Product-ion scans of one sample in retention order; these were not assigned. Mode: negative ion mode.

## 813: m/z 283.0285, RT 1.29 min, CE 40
* mz: 59.014, int: 22
* mz: 139.106, int: 4
* mz: 201.025, int: 18
* mz: 201.072, int: 35
* mz: 202.056, int: 7
* mz: 202.079, int: 100
* mz: 203.087, int: 94
* mz: 241.808, int: 4

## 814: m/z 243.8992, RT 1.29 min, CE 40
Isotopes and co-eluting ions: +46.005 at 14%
* mz: 61.947, int: 4
* mz: 61.988, int: 39
* mz: 197.907, int: 7
* mz: 201.071, int: 37
* mz: 202.079, int: 100
* mz: 203.087, int: 94
* mz: 243.899, int: 4

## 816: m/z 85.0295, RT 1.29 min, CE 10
* mz: 57.994, int: 61
* mz: 85.030, int: 100

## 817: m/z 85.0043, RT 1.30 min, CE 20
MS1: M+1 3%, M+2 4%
* mz: 55.591, int: 100
* mz: 58.694, int: 94
* mz: 74.841, int: 94

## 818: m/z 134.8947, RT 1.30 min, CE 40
* mz: 65.015, int: 4
* mz: 66.010, int: 56
* mz: 92.026, int: 10
* mz: 93.021, int: 27
* mz: 99.926, int: 7
* mz: 108.032, int: 30
* mz: 134.895, int: 100

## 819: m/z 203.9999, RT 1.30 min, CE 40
* mz: 59.014, int: 8
* mz: 61.988, int: 56
* mz: 201.072, int: 33
* mz: 202.079, int: 100

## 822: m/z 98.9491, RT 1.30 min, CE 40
* mz: 51.239, int: 3
* mz: 59.014, int: 6
* mz: 65.318, int: 4
* mz: 97.390, int: 3
* mz: 98.949, int: 100

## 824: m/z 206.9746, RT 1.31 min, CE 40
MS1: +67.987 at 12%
* mz: 61.988, int: 41
* mz: 93.120, int: 3
* mz: 201.071, int: 44
* mz: 202.058, int: 3
* mz: 202.079, int: 100
* mz: 202.976, int: 3
* mz: 203.087, int: 94

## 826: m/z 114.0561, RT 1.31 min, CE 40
* mz: 73.559, int: 8
* mz: 88.172, int: 9
* mz: 95.244, int: 10
* mz: 114.056, int: 100

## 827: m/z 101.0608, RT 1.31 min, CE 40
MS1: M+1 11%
* mz: 61.005, int: 37
* mz: 72.688, int: 33
* mz: 76.007, int: 100
* mz: 87.235, int: 32
* mz: 90.281, int: 30

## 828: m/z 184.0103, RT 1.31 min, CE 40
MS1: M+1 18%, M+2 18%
* mz: 65.714, int: 100
* mz: 159.488, int: 88

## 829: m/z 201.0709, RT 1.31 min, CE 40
* mz: 59.014, int: 100
* mz: 157.036, int: 3
* mz: 159.015, int: 2
* mz: 201.071, int: 5

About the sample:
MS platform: Thermo Orbitrap Exploris 120
Preparation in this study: 25 mg colon homogenized in 80% methanol, extracted at -20°C, dried, reconstituted; HILIC (Atlantis BEH Z-HILIC) LC-MS on Orbitrap Exploris 120, negative ESI, m/z 70-1050; pooled QC.
Run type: pooled QC
Method: QC scan range m/z 70-1050
Sample: material: Colon; chromatography: HILIC; Atlantis Premier BEH Z-HILIC Column (2.1 × 100 mm, 1.7 μm)
Study: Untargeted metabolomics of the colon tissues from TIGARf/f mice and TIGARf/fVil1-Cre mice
